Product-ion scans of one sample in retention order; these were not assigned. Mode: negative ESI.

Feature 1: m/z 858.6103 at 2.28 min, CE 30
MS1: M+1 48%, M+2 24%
- 784.578 : 100
- 858.615 : 27
- 327.232 : 19
- 796.618 : 4

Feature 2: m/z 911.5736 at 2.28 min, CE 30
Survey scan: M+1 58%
- 722.515 : 100
- 751.555 : 5

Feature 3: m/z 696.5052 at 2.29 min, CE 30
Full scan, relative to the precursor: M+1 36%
- 669.499 : 100
- 696.512 : 75
- 136.018 : 5

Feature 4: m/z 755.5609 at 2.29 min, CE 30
- 755.564 : 100
- 746.506 : 25
- 304.241 : 16
- 303.228 : 12
- 462.295 : 8
- 283.243 : 8
- 301.209 : 7
- 305.242 : 4
- 418.273 : 4
- 317.212 : 4
- 737.516 : 3
- 306.253 : 2
- 254.227 : 2
- 140.019 : 1

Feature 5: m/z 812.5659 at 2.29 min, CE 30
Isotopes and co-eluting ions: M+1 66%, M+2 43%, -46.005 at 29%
- 752.558 : 100
- 812.559 : 45
- 738.503 : 31
- 738.531 : 17
- 751.551 : 8
- 723.517 : 6
- 699.510 : 5
- 752.597 : 5
- 780.545 : 5
- 303.237 : 4

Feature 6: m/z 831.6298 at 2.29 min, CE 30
- 781.594 : 100
- 757.577 : 99
- 781.566 : 33
- 779.584 : 24
- 769.602 : 24
- 738.507 : 21
- 751.559 : 14
- 61.989 : 14
- 779.556 : 14
- 711.521 : 13
- 754.561 : 12
- 752.554 : 12
- 831.637 : 9
- 755.555 : 9

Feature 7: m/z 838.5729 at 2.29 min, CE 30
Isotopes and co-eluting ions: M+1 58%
- 764.530 : 100
- 778.573 : 14

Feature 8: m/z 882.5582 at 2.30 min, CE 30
- 808.628 : 100
- 722.510 : 36
- 780.596 : 31
- 854.647 : 4

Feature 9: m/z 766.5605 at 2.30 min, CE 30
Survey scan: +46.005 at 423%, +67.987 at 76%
- 722.516 : 100
- 303.233 : 20
- 766.566 : 20
- 436.283 : 7

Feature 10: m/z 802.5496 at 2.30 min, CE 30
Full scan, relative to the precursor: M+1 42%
- 752.562 : 100
- 728.558 : 27
- 750.549 : 14

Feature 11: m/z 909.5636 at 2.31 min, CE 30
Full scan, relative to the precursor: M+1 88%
- 720.499 : 100
- 835.495 : 17
- 141.022 : 14
- 651.363 : 12
- 722.509 : 11
- 752.555 : 10
- 753.571 : 6
- 720.533 : 5
- 301.215 : 5
- 780.607 : 4
- 275.197 : 4
- 835.631 : 4
- 655.326 : 4

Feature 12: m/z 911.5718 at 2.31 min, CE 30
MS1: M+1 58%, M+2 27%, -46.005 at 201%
- 722.515 : 100

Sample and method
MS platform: ABI Sciex 6600 TripleTOF
Sample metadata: method: HILIC, negative mode; run type: pooled QC; chromatography: HILIC; ACQUITY UPLC BEH Amide (100 x 2.1mm,1.7um); sample source: holobiont; material: Holobiont
Study: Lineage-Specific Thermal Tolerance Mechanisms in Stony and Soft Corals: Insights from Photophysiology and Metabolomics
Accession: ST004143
